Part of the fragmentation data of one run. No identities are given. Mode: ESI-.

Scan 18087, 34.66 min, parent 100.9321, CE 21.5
99.924:36
100.924:55
100.932:100
100.945:79
101.023:2

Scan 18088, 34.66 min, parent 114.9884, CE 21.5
68.994:100
97.930:10
99.924:61
114.989:13

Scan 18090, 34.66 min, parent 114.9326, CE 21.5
68.994:61
97.930:9
99.924:32
102.926:3
114.933:100

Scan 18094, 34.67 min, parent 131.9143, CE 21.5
52.962:3
99.924:15
107.951:3
115.919:100

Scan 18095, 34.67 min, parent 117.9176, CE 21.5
66.978:3
99.924:100
100.924:14

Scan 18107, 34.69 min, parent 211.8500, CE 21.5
118.923:25
179.858:100
180.858:44
211.848:16

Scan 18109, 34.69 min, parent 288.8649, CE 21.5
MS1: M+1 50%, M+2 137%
112.984:2
162.887:12
256.875:100
288.864:4

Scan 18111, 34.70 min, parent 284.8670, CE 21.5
71.035:10
112.984:11
115.019:2
128.878:2
158.889:9
252.877:100
277.263:2
284.866:3

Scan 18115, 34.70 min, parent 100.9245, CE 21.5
83.929:3
100.924:100

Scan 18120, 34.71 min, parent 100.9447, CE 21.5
70.952:2
100.945:100

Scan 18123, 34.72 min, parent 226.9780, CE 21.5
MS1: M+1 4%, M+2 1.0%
68.994:7
112.984:100

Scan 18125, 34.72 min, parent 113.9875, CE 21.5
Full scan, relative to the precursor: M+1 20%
57.033:4
59.049:4
68.994:100
69.998:93
97.930:4
113.988:22

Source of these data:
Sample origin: Solanum lycopersicum
Acquired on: Thermo Q Exactive Plus Orbitrap
Strain: Moneymaker
Treatment: control (no waterlogging)
Extract: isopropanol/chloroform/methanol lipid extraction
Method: C30 reversed phase, negative mode
Material: roots
Sample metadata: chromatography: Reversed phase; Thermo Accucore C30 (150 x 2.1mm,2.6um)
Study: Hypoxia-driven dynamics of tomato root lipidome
